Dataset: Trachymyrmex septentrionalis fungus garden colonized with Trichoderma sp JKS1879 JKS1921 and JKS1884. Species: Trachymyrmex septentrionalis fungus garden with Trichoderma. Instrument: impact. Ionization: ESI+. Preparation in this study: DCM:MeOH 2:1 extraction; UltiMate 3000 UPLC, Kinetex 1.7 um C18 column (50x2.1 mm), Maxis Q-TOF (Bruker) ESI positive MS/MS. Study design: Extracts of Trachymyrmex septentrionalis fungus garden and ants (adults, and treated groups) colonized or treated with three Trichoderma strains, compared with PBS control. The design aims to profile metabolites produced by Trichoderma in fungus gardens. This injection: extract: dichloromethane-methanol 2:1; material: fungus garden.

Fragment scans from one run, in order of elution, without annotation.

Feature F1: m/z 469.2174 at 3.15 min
* {98.102, 10}
* {116.075, 4}
* {133.053, 100}
* {134.057, 5}
* {144.104, 9}
* {196.147, 5}
* {197.130, 8}
* {214.156, 9}
* {242.150, 5}
* {258.134, 20}
* {276.144, 88}
* {277.147, 14}

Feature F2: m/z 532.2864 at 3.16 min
* {133.053, 20}
* {258.133, 5}
* {276.144, 100}
* {277.145, 12}
* {389.229, 5}

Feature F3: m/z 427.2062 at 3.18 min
* {105.076, 6}
* {116.075, 12}
* {120.085, 49}
* {132.087, 11}
* {134.101, 8}
* {144.084, 5}
* {159.067, 9}
* {162.094, 100}
* {163.099, 16}
* {173.130, 15}
* {198.093, 5}
* {216.123, 28}
* {228.104, 7}
* {264.123, 15}
* {266.093, 5}
* {283.074, 6}
* {307.163, 16}
* {343.163, 8}

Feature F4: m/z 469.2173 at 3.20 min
* {98.102, 9}
* {133.053, 74}
* {134.055, 4}
* {144.104, 18}
* {161.047, 5}
* {178.089, 5}
* {189.104, 5}
* {235.109, 4}
* {240.123, 4}
* {258.134, 37}
* {259.140, 5}
* {276.144, 100}
* {277.148, 12}
* {291.171, 4}

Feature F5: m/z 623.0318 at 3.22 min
* {269.935, 5}
* {289.943, 6}
* {329.956, 4}
* {331.953, 10}
* {351.959, 8}
* {353.955, 4}
* {373.964, 4}
* {393.970, 21}
* {413.977, 12}
* {415.972, 12}
* {455.986, 19}
* {457.984, 4}
* {475.994, 21}
* {477.988, 40}
* {540.005, 100}
* {541.007, 11}
* {558.015, 30}
* {623.032, 98}

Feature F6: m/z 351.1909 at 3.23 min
* {98.102, 11}
* {120.085, 5}
* {158.120, 100}
* {159.124, 12}
* {192.066, 12}
* {240.067, 27}
* {241.073, 8}
* {349.117, 24}

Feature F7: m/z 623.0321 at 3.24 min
* {287.948, 5}
* {289.945, 6}
* {331.954, 12}
* {333.950, 5}
* {351.958, 8}
* {393.969, 22}
* {413.975, 14}
* {415.971, 13}
* {455.987, 19}
* {457.979, 6}
* {475.993, 24}
* {477.989, 41}
* {478.985, 5}
* {540.005, 100}
* {541.008, 11}
* {558.016, 34}
* {559.018, 5}
* {623.031, 96}

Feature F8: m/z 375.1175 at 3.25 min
* {120.083, 11}
* {198.059, 5}
* {213.067, 100}
* {214.070, 14}
* {216.122, 12}
* {232.097, 5}
* {258.076, 4}
* {263.139, 57}
* {264.145, 9}

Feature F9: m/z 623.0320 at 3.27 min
* {269.938, 5}
* {287.945, 4}
* {289.943, 6}
* {331.954, 12}
* {351.959, 9}
* {353.956, 5}
* {393.969, 19}
* {413.976, 13}
* {415.971, 13}
* {455.987, 19}
* {457.984, 7}
* {475.993, 21}
* {477.989, 38}
* {478.988, 4}
* {540.005, 99}
* {541.007, 11}
* {558.015, 32}
* {623.031, 100}

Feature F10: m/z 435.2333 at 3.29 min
* {98.104, 24}
* {116.076, 14}
* {120.084, 27}
* {129.107, 17}
* {132.083, 13}
* {133.054, 21}
* {144.103, 43}
* {146.100, 13}
* {173.098, 11}
* {177.108, 17}
* {188.070, 15}
* {201.124, 13}
* {202.111, 18}
* {205.100, 24}
* {230.137, 19}
* {258.133, 42}
* {263.137, 19}
* {276.144, 100}

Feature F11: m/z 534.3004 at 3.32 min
* {133.053, 39}
* {134.056, 5}
* {144.103, 6}
* {244.117, 6}
* {258.136, 10}
* {262.128, 43}
* {263.133, 6}
* {276.144, 100}
* {277.145, 12}
* {278.151, 4}
* {375.212, 5}
* {519.130, 6}

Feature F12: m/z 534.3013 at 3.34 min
* {133.053, 33}
* {144.106, 5}
* {258.131, 8}
* {262.129, 26}
* {276.144, 100}
* {277.146, 11}
* {519.137, 5}

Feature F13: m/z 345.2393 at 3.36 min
* {114.133, 100}
* {115.137, 8}
* {120.087, 11}
* {158.096, 4}
* {173.131, 13}
* {175.120, 21}
* {185.104, 12}
* {233.166, 17}
* {239.150, 4}
* {261.162, 8}
* {271.176, 6}
* {288.206, 7}

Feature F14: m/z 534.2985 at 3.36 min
* {130.070, 7}
* {133.054, 28}
* {144.104, 7}
* {207.117, 4}
* {258.132, 19}
* {260.118, 5}
* {262.128, 27}
* {263.135, 5}
* {276.144, 100}
* {277.145, 11}

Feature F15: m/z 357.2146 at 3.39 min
* {99.051, 11}
* {120.086, 11}
* {123.120, 29}
* {143.103, 13}
* {145.051, 11}
* {159.069, 17}
* {166.089, 14}
* {175.119, 12}
* {176.095, 11}
* {180.066, 20}
* {199.181, 24}
* {201.126, 21}
* {202.110, 100}
* {216.123, 97}
* {217.126, 17}
* {228.120, 11}
* {245.155, 14}
* {355.195, 13}

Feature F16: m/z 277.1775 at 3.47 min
* {117.999, 2}
* {120.084, 16}
* {121.070, 4}
* {137.051, 6}
* {145.054, 5}
* {149.027, 4}
* {156.080, 4}
* {166.051, 13}
* {166.128, 2}
* {168.991, 2}
* {171.089, 2}
* {178.051, 43}
* {202.102, 2}
* {234.113, 24}
* {249.088, 2}
* {274.215, 2}
* {275.115, 2}
* {277.178, 100}

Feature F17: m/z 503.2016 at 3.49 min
* {120.086, 27}
* {128.109, 7}
* {132.086, 62}
* {133.053, 100}
* {133.103, 8}
* {159.089, 6}
* {173.105, 6}
* {173.136, 6}
* {178.090, 29}
* {188.072, 6}
* {215.112, 7}
* {230.140, 10}
* {241.189, 6}
* {264.120, 10}
* {292.119, 29}
* {310.129, 77}
* {311.132, 21}
* {325.151, 9}

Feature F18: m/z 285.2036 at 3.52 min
* {97.073, 3}
* {123.105, 1}
* {130.083, 2}
* {133.039, 1}
* {135.089, 2}
* {140.034, 2}
* {171.015, 2}
* {178.052, 2}
* {184.135, 5}
* {186.114, 2}
* {205.068, 2}
* {209.121, 2}
* {211.150, 2}
* {216.108, 12}
* {243.040, 2}
* {261.097, 1}
* {267.068, 2}
* {285.204, 100}

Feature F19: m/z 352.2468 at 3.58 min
* {100.118, 31}
* {114.132, 100}
* {115.136, 9}
* {120.084, 16}
* {175.120, 17}
* {185.104, 9}
* {233.165, 19}
* {261.161, 7}
* {285.194, 5}
* {302.219, 8}

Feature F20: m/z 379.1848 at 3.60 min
* {166.051, 20}
* {178.051, 35}
* {192.071, 5}
* {220.098, 100}
* {221.100, 15}
* {234.113, 80}
* {235.116, 16}

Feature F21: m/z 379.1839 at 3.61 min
* {166.054, 10}
* {178.051, 22}
* {220.063, 5}
* {220.098, 100}
* {221.101, 9}
* {232.061, 9}
* {234.113, 34}

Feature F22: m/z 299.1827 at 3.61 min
* {105.034, 7}
* {107.092, 7}
* {110.076, 7}
* {135.050, 10}
* {135.120, 8}
* {149.097, 8}
* {162.045, 7}
* {168.068, 7}
* {186.068, 7}
* {189.118, 7}
* {198.078, 7}
* {215.185, 7}
* {239.058, 7}
* {241.120, 8}
* {247.084, 19}
* {258.076, 9}
* {275.081, 18}
* {299.182, 100}

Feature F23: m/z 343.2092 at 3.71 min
* {120.085, 6}
* {135.082, 4}
* {149.097, 4}
* {154.125, 4}
* {165.021, 12}
* {180.179, 4}
* {198.186, 14}
* {211.134, 4}
* {229.071, 4}
* {237.068, 4}
* {240.063, 18}
* {241.066, 6}
* {256.080, 5}
* {258.085, 6}
* {266.080, 49}
* {267.082, 4}
* {341.196, 11}
* {343.208, 100}

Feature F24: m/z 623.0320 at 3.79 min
* {289.943, 7}
* {331.953, 12}
* {333.948, 5}
* {351.961, 9}
* {353.954, 5}
* {373.965, 4}
* {393.970, 19}
* {395.967, 4}
* {413.975, 15}
* {415.972, 12}
* {455.987, 20}
* {457.985, 6}
* {475.993, 24}
* {477.988, 40}
* {540.006, 99}
* {541.010, 11}
* {558.016, 32}
* {623.032, 100}

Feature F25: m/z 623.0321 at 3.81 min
* {269.939, 4}
* {289.943, 6}
* {291.937, 5}
* {331.954, 9}
* {351.958, 7}
* {373.963, 5}
* {393.969, 20}
* {395.966, 4}
* {413.976, 13}
* {415.973, 13}
* {455.986, 18}
* {457.983, 6}
* {475.994, 20}
* {477.988, 38}
* {540.006, 87}
* {541.009, 11}
* {558.016, 30}
* {623.032, 100}

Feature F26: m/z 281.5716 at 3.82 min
* {120.050, 40}
* {159.060, 20}
* {208.059, 15}
* {222.065, 18}
* {224.078, 14}
* {237.066, 13}
* {238.074, 33}
* {239.058, 27}
* {245.063, 18}
* {251.070, 67}
* {252.076, 100}
* {253.061, 20}
* {255.077, 53}
* {256.081, 17}
* {259.065, 23}
* {264.066, 21}
* {268.073, 30}
* {273.076, 14}

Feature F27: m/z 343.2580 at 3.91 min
* {95.094, 8}
* {103.062, 13}
* {111.085, 7}
* {120.083, 17}
* {121.109, 5}
* {123.125, 7}
* {130.128, 7}
* {139.114, 7}
* {142.126, 8}
* {145.050, 6}
* {153.102, 5}
* {159.122, 5}
* {164.035, 5}
* {183.115, 10}
* {186.114, 7}
* {194.118, 5}
* {198.185, 100}
* {199.191, 10}

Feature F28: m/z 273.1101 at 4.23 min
* {115.041, 7}
* {119.093, 7}
* {129.061, 8}
* {183.052, 9}
* {185.066, 9}
* {193.073, 9}
* {212.060, 8}
* {213.099, 17}
* {213.123, 8}
* {227.081, 10}
* {230.141, 8}
* {232.033, 7}
* {240.067, 15}
* {243.076, 100}
* {244.059, 25}
* {245.055, 7}
* {249.104, 7}
* {271.070, 75}

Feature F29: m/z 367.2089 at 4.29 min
* {107.089, 9}
* {109.076, 10}
* {130.069, 11}
* {133.107, 17}
* {157.101, 13}
* {179.100, 11}
* {211.089, 11}
* {211.106, 9}
* {225.164, 24}
* {243.166, 13}
* {257.186, 9}
* {267.178, 15}
* {289.178, 14}
* {303.196, 16}
* {331.178, 9}
* {349.185, 9}
* {365.202, 9}
* {367.208, 100}

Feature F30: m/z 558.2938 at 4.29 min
* {380.247, 6}
* {408.240, 49}
* {409.242, 16}
* {426.248, 100}
* {427.253, 33}
* {428.255, 13}
* {513.313, 4}
